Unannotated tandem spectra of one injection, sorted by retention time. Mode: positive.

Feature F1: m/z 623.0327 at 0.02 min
623.0318:999 540.0077:906 477.9896:402 558.0153:308 393.9693:244 475.9916:225 455.9860:205 415.9725:167 413.9770:156 541.0085:138 331.9509:105 351.9588:85 457.9779:66 478.9859:66 289.9417:59 287.9488:53 290.9258:53 353.9520:49 349.9654:48 269.9392:46 311.9504:46 125.9843:45 559.0193:45 373.9633:44 395.9689:42 309.9524:40 291.9356:36 204.9758:35

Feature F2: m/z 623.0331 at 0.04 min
623.0337:999 540.0051:963 477.9883:362 558.0154:279 475.9952:247 393.9697:195 455.9876:181 413.9781:131 331.9539:128 541.0115:124 415.9737:110 351.9595:69 457.9767:65 373.9617:57 353.9563:52 416.9601:50 289.9431:48 539.8864:48 204.9763:46 291.9399:46 125.9911:45 349.9681:44 478.9773:44 269.9391:42 247.9267:41 559.0178:40 391.9756:39 290.9313:34

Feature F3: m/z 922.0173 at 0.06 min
922.0109:999 789.9839:130 622.0469:53 304.2642:52 346.0434:52 166.0528:46 677.9643:44 596.9182:42 678.9888:42

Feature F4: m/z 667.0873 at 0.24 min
622.0295:999 226.9507:351 623.0358:164 288.9199:108 540.0044:73 158.9625:73 430.9082:60 362.9295:49 477.9850:46 272.9474:44 624.0335:32 220.9361:31 558.0113:30

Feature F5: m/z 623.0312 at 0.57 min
540.0057:999 623.0328:913 477.9885:362 558.0156:324 393.9663:228 413.9798:183 475.9895:181 455.9858:159 415.9702:142 541.0088:126 331.9521:123 351.9634:82 395.9665:71 353.9581:69 559.0304:68 287.9479:62 457.9796:59 333.9501:54 291.9394:52 245.9373:47 269.9361:47 493.9933:47 289.9383:46 391.9797:44 478.9872:40 168.0011:40 290.9239:38 125.9876:37

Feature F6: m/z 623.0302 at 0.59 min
540.0054:999 623.0299:825 558.0203:374 477.9889:327 475.9905:280 393.9654:262 331.9514:181 455.9834:181 415.9745:124 541.0139:120 413.9736:117 351.9538:106 289.9412:95 373.9660:80 457.9806:77 478.9804:77 309.9541:56 274.9269:51 311.9417:51 353.9552:50 204.9748:49 329.9562:48 125.9907:47 287.9463:43 559.0222:43 354.9424:39 248.9816:36 557.9357:36

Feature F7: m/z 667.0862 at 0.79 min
622.0181:999 238.0777:195 623.0296:145 165.0648:113 540.0098:113 256.0714:109 621.9341:99 318.0350:93 335.0749:79 415.9787:73 475.9889:68 278.0717:64 335.1024:63 195.0781:59 147.9954:55 477.9990:55 271.0751:54 125.0940:52 213.0875:49 539.9606:49 377.9688:45 415.0979:44 180.0703:44 312.0533:44

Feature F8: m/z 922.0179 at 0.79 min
922.0145:999 238.0821:217 256.0943:134 380.0108:68 387.1392:68 205.0489:66 291.0705:66 278.0570:60 148.0024:53 565.0386:52 503.0288:52

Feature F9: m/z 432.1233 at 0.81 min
165.0647:999 195.0765:886 238.0812:530 213.0848:270 208.0761:223 177.0665:200 256.0898:168 131.0707:127 196.0769:107 220.0729:78 174.0775:78 166.0679:75 239.0840:75 203.0737:60 132.0534:56 160.0628:54 221.0553:44 175.0871:44 240.0864:36 389.1131:32 257.0923:32 229.0842:31

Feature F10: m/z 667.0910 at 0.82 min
622.0241:999 623.0408:157 238.0797:116 256.1016:112 621.9201:94 540.0230:77 165.0895:70 195.0828:67 174.0776:66 349.1909:66 284.0611:60 177.0610:60 477.9935:59 621.8572:56 312.0612:53 318.0208:51 335.0872:51 164.9147:50 213.0794:47 316.0453:46 282.1086:43 334.1110:42

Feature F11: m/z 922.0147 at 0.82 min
922.0138:999 256.0857:134 238.0839:108 332.0735:71 213.0847:67 629.0670:61 507.0180:58 313.0525:55 549.0903:54

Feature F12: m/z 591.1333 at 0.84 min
238.0820:999 165.0648:966 195.0757:936 256.0901:560 213.0884:444 208.0709:353 177.0675:269 278.0771:180 236.0928:168 237.9920:133 220.0647:127 174.0789:120 131.0748:112 336.0591:85 214.0921:82 294.0388:79 239.1320:77 132.0431:73 240.0784:72 173.0445:66 166.0413:65 196.0778:65 165.0948:63 239.0729:62 336.0283:62 257.0676:59 239.0404:57 338.1119:56

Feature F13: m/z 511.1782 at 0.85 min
165.0647:999 195.0746:641 238.0779:505 208.0734:241 213.0844:209 256.0856:193 131.0721:146 132.0532:139 239.0855:139 177.0675:125 195.0410:125 174.0811:106 220.0724:92 209.0822:82 166.0831:79 196.0695:75 220.0442:75 148.0068:68 126.0259:66 133.0837:66 166.0526:66 257.0898:65 165.0319:63 162.0618:60 210.0456:60 250.0639:60 278.0932:57 125.0067:54

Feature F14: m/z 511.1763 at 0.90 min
165.0639:999 195.0789:526 238.0797:371 208.0742:213 256.0915:184 213.0892:175 196.0716:163 131.0710:131 175.0827:111 174.0831:100 132.0564:84 220.0735:72 148.0638:70 177.0539:70 258.1039:69 299.0547:65 151.0512:63 239.0835:60 198.0751:57 349.1732:55 237.0858:54 119.0730:49 127.0751:49 297.0595:49 132.0334:48 160.0611:46 345.9948:45 310.0568:44

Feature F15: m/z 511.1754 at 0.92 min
165.0654:999 238.0804:832 195.0764:658 256.0916:298 213.0851:231 177.0647:185 174.0755:158 208.0747:145 166.0613:139 131.0745:106 239.0875:105 214.0960:90 210.0499:78 131.0551:74 196.0649:74 253.1064:70 278.0788:69 203.0682:68 178.0745:66 130.0643:64 119.0678:59 256.0601:59 236.0925:58 220.0674:57 362.1432:57 257.1046:56 238.0310:54 148.0691:53

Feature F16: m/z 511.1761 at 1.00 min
165.0640:999 195.0761:880 238.0820:727 213.0871:329 256.0917:278 174.0792:173 177.0647:142 131.0703:128 166.0672:96 208.0703:95 196.0811:77 132.0566:70 236.0960:67 220.0703:61 126.0202:55 203.0700:51 239.0844:51 203.0433:44 130.0676:42 214.0900:41 209.0763:41 210.0235:34 160.0638:34 178.0606:33 257.0953:30

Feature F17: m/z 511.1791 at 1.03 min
165.0652:999 195.0735:776 238.0803:691 213.0858:230 131.0706:199 220.0688:182 239.0799:180 236.0976:173 256.0895:171 196.0756:165 166.0657:145 174.0795:142 208.0641:132 177.0671:123 132.0570:71 210.0414:65 214.0916:64 130.0661:49 119.0702:44 151.0546:44 178.0613:41 203.0677:40 203.0476:37 177.0450:32 148.0399:31

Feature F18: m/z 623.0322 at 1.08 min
540.0049:999 623.0319:922 477.9900:445 558.0159:370 455.9886:278 393.9721:214 413.9803:189 475.9957:188 331.9537:139 415.9709:125 541.0063:116 351.9588:110 457.9850:79 289.9438:71 287.9495:66 290.9257:63 353.9584:61 125.9908:61 245.9375:56 333.9450:54 478.9862:49 311.9459:49 291.9417:49 309.9503:43 329.9608:42 274.9344:42 373.9677:40 269.9349:40

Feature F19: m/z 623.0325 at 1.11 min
540.0046:999 623.0331:950 477.9877:358 558.0171:356 393.9689:232 475.9922:196 455.9851:182 413.9783:142 541.0106:138 415.9718:126 331.9527:125 351.9578:102 457.9874:78 329.9560:65 289.9435:62 353.9531:54 373.9649:50 478.9771:49 559.0220:49 395.9666:46 290.9236:45 540.9673:45 291.9341:44 391.9743:43 292.9227:43 393.9249:43 414.9767:43 333.9486:42

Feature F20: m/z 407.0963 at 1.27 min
407.0954:999 287.1465:223 210.0444:118 327.1264:98 327.1548:85 190.0944:83 161.0588:80 239.0846:80 302.1522:80 239.0648:78 168.0866:74 265.1025:72 142.9225:63 236.0509:61 287.1016:60 347.1622:60 211.0486:58 274.0414:58 345.1483:58 234.0894:58 262.1174:57 160.9498:56 214.0705:55 131.0630:54 372.1127:54 177.0676:53 205.0416:51 221.0855:51

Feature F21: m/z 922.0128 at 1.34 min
922.0235:999 622.0297:76 762.9794:57 369.9964:49 384.0587:44 358.1236:41 288.9941:39 290.0936:38

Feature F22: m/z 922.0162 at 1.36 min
922.0134:999 789.9899:88 677.9768:63 407.0865:54 324.0653:50 418.0906:48 418.0300:46 614.0923:42

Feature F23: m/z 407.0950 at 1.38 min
407.0917:999 287.1464:282 142.9394:108 327.1443:102 288.1469:52 239.0892:50 287.1013:44 130.0620:34 265.1042:32 165.0691:25 199.0987:23 334.0597:22 159.1050:19 230.0746:18 328.1362:18 156.1027:17 217.1144:17 297.0035:16 330.1074:16 339.2202:16 221.0724:15 160.0609:15 283.1039:15 237.1316:15 201.0978:15 222.0134:14 235.0892:14 171.0649:14

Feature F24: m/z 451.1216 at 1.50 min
451.1200:999 331.1766:237 210.0475:139 331.1324:127 142.9368:102 389.1999:77 218.0366:74 371.1693:72 332.1841:69 159.0837:65 283.1165:62 149.9931:60 221.0824:60 159.1085:57 371.1273:57 243.1080:55 341.0102:55 218.0080:55 372.1730:55 245.0435:53

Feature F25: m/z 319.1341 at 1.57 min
319.1337:999 261.1329:422 134.0586:76 261.0780:55 230.0883:54 148.0018:53 161.0731:53 262.1364:51 102.9801:48 167.0231:48 303.1216:47

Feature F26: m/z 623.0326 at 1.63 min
623.0317:999 540.0068:862 477.9895:383 558.0126:341 475.9934:202 393.9670:192 455.9889:177 413.9730:144 415.9739:130 541.0057:124 331.9561:107 351.9579:85 457.9809:67 287.9457:58 125.9897:55 478.9896:53 289.9389:48 290.9288:47 353.9560:45 414.9630:44 559.0081:44 267.9466:42 333.9400:41 395.9632:37 602.0328:37 204.9713:35 477.0020:35 373.9652:34

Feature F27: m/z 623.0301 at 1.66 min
540.0060:999 623.0308:969 477.9904:383 558.0183:314 475.9920:222 393.9698:221 455.9810:171 413.9769:166 541.0090:131 415.9708:121 331.9551:109 289.9421:89 351.9598:66 457.9807:65 478.9875:58 373.9626:53 290.9270:53 333.9518:48 287.9473:46 414.9625:45 353.9501:42 395.9721:40 559.0285:38 269.9302:37 329.9561:37 291.9428:36

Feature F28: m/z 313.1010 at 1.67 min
165.0652:999 247.0687:448 131.0720:298 195.0738:289 148.0618:274 230.0667:196 177.0622:136 130.0670:112 101.0202:96 219.0729:92 103.0451:84 132.0540:83 166.0628:82 103.0354:73 132.0697:71 201.0656:71 130.0473:68 295.0891:65 220.0926:63 151.0513:58 160.0662:54 170.0668:52 177.0396:52 231.0601:51 99.0423:50 229.0641:50 133.0784:48 118.0620:48

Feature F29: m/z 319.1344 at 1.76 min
319.1354:999 261.1291:357 262.1325:67 303.1393:20 168.0582:19 225.1223:18 113.0278:17 163.0670:16 217.0962:16 143.0562:16 267.0647:16

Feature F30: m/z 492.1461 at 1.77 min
492.1400:999 210.0466:112 489.1331:83 249.0625:63 409.1789:60 358.0742:52 210.0259:52 389.2744:48 206.0913:47 270.0548:47 252.2017:46 318.0611:46

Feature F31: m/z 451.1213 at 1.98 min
451.1201:999 331.1713:307 371.1622:97 210.0416:82 172.0724:70 287.1451:67 231.0723:50 169.0924:49 389.1867:48 148.0456:47 121.0771:46 351.1574:45 120.9847:43 369.1561:43 389.1477:43 392.1069:43 331.1118:42 152.0410:41

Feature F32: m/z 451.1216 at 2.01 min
451.1192:999 331.1724:321 210.0444:191 371.1372:88 332.1676:63 371.1763:61 346.1858:50 200.0724:47 120.0031:45 327.1564:45 267.0877:44 436.1000:44 146.0822:43

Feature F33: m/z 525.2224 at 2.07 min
349.1856:999 349.1307:235 350.1915:196 525.2159:79 397.1034:66 172.0988:61 349.0958:56 245.9029:51

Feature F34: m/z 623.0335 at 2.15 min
540.0060:999 623.0316:891 558.0178:350 477.9877:324 393.9690:197 475.9931:197 415.9666:148 455.9890:147 541.0146:140 413.9750:128 331.9525:127 289.9330:77 351.9534:75 457.9882:62 333.9514:60 559.0144:53 352.9399:49 353.9554:48 395.9681:46 269.9376:45 291.9360:45 290.9311:42 204.9740:42 373.9658:42 478.9807:40 311.9531:36 287.9476:36 414.9669:33

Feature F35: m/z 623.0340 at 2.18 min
623.0331:999 540.0062:923 477.9879:372 558.0182:327 475.9922:263 393.9705:253 455.9890:175 415.9696:135 413.9780:131 541.0053:106 351.9575:103 331.9514:101 353.9552:66 289.9458:60 269.9391:56 290.9266:51 457.9812:50 333.9523:48 291.9373:48 287.9426:46 125.9903:45 478.9873:45 411.9779:44 395.9659:41 341.1144:39 416.9639:35 394.9581:35 309.9528:35

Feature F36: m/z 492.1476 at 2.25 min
492.1469:999 210.0379:46 375.2006:27 393.2125:22 319.1366:18 490.1022:13 232.0928:11 211.0430:10 298.0843:10 271.0274:10 103.0276:10 349.1829:9 227.9930:8 335.1100:8 489.1191:8 215.0879:8 409.1527:8 153.0580:7 270.9828:7 298.0354:7 305.1494:7 316.0883:7 115.0371:7 174.0486:7 322.9991:7 350.1107:7 225.9720:7 270.0312:7

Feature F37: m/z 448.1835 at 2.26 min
210.0425:999 331.1758:187 108.0096:107 138.0184:88 136.0038:76 211.0431:59 389.1873:57 152.0356:54 184.0282:43 371.1668:43 166.0189:42 212.0328:40 108.9913:33

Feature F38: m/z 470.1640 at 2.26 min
470.1677:999 305.1585:967 393.2055:361 306.1585:138 287.1396:134 317.1501:132 344.1572:116 382.1159:92 345.1592:84 261.1341:68 160.0044:63 217.1057:59 318.1720:54 211.0448:51 338.0891:49 112.0746:48 388.1837:46 412.1471:42 320.0777:41 344.1098:41 360.0437:40 133.0898:39 364.1018:39 232.0257:39 294.0551:38 210.0326:36 387.1569:36 262.1246:35

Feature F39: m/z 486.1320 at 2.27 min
486.1307:999 407.1874:96 251.0817:68 277.0948:54 193.0317:34 458.0945:28 370.0470:26 378.1317:26 313.0125:25 297.0842:25 148.0635:23

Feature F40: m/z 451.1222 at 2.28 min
451.1201:999 331.1695:317 210.0442:80 371.1633:63 142.9386:54 332.1698:53 389.1882:34 265.0978:32 287.1508:24 239.0837:22 195.0649:21 347.1614:17 243.1224:16 283.0958:15 221.0747:14 283.1186:14 346.1902:13 369.1396:12 200.0706:12 108.0131:11 211.0477:11 333.1710:11 207.0526:11 309.1162:11 372.1520:10

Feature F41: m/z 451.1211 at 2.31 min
451.1206:999 331.1716:297 371.1648:70 332.1755:53 142.9358:33 283.1142:23 389.1934:20 239.0821:18 287.1445:17 210.0399:16 195.0606:13 265.1040:13 347.1706:13 309.1283:11 211.0431:10 372.1652:9

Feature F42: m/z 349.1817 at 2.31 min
349.1868:999 161.0577:184 151.0747:135 179.0585:105 286.0422:81 105.0508:80 286.0806:79 223.0944:67 121.0341:66 347.1718:62 108.0911:61 206.0644:60 225.0971:58 290.1179:57 155.0816:56 133.0595:55

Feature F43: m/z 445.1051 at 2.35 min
365.1460:999 363.1637:400 445.1049:324 277.1005:287 207.0501:276 321.1183:224 305.1603:205 251.0766:197 363.1245:158 366.1529:125 210.0432:119 277.0750:118 365.0803:65 234.0880:60 165.0616:59 364.1667:52 389.1989:51 254.0654:49 262.1110:48 181.0467:47 136.0564:46 149.0911:45 366.0594:44 189.9288:44 189.0383:43

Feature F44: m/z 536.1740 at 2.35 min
536.1762:999 210.0417:77 363.1537:37 437.2423:33 210.0116:21 174.0221:16 237.0925:16 449.1958:16 305.1642:15 358.0496:15 231.1085:15 406.1940:15 533.1642:15 121.0916:15 266.0876:15 515.1825:15 211.0279:14 364.9940:14 236.1261:14 438.2431:14

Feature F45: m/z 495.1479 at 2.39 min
495.1481:999 375.1990:281 210.0408:164 492.1305:46 376.2028:43 239.0910:42 415.1924:34 433.2225:28 331.1726:24 184.0299:23 211.0489:23 108.0106:23 265.1140:17 327.1415:17 283.1159:16 492.0965:16 121.0303:16 212.0079:15 309.1318:15 142.9404:14 443.0354:14 199.1005:13 212.0446:13 147.9969:13 228.1118:13 140.0150:12 301.1129:12 135.9913:12

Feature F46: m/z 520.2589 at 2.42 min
133.0837:999 327.1981:921 393.2065:764 177.1123:247 349.1787:242 239.1512:175 283.1718:148 328.2033:128 141.0186:123 394.2064:122 437.2349:79 221.1332:77 394.1621:72 394.1225:71 327.1207:61 221.0969:58 346.1197:45 134.0953:42 148.0040:42 341.9951:41 356.9840:40 195.1187:39

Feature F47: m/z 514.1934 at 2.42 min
514.1917:999 349.1826:778 388.1902:250 361.1807:110 331.1679:89 350.1971:89 349.1092:88 338.0886:72 393.1989:64 243.1139:57 287.1528:55 212.0365:50 362.1934:48 364.0903:48 305.1583:45 382.1089:44 364.0558:40 432.2294:39 232.0193:37 389.1770:37 261.1302:36 432.1990:36 426.1348:35 437.2420:32 217.1031:32 348.9984:32 360.0553:32 305.0934:31

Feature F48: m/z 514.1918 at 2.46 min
514.1899:999 349.1795:579 388.1942:148 350.1851:109 361.1835:85 432.2269:72 393.2085:69 437.2370:69 382.1189:66 364.0825:58 305.1518:56 349.1241:51 212.0381:48 331.1718:47 232.0097:43 261.1319:38 320.0796:38 388.1418:36 364.0593:33 389.1732:32 351.1904:32 157.9886:31 217.1041:29 349.0916:28 287.1300:28 433.2253:27 338.0865:27 408.1246:26

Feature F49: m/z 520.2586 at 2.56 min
133.0846:999 327.1974:874 177.1111:576 283.1683:238 239.1515:173 328.2043:155 141.0138:131 195.1249:102 349.1806:100 151.0932:72 221.1397:71 437.2317:71 134.0843:64 131.0662:60 103.0394:52 393.2042:50 159.0245:49 438.2495:49 178.1150:46 240.1435:46 159.0031:42 350.1841:39 329.2130:37 394.2079:31 210.0415:31

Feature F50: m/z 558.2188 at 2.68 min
558.2144:999 393.2104:455 432.2203:133 405.2083:82 394.2101:72 437.2335:63 261.1350:57 364.0939:48 433.2032:41 305.1578:40 408.1286:38 212.0395:37 210.0459:36 375.2019:35 382.1126:34 476.2320:33 375.1834:32 320.0675:28 349.1840:27 394.1571:22 426.1387:21 470.1549:21 133.0846:20 452.1367:20 393.1145:20 395.2041:20 331.1662:19 287.1523:18

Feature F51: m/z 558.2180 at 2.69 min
558.2183:999 393.2091:466 432.2203:128 394.2138:93 405.2145:79 364.0905:70 261.1297:64 305.1575:61 437.2378:56 433.2138:45 476.2459:36 212.0433:33 232.0271:32 375.1959:31 395.2146:30 349.1828:29 210.0438:29 540.2117:29 470.1647:28 338.0899:28 408.1151:27 382.1011:25 287.1460:22 426.1320:22 406.2077:22 331.1712:19 496.1826:18 211.0430:16

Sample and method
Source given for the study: animalia
MS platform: maXis
Preparation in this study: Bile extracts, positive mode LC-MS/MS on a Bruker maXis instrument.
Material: bile
Method: positive mode LC-MS/MS, maXis
Study: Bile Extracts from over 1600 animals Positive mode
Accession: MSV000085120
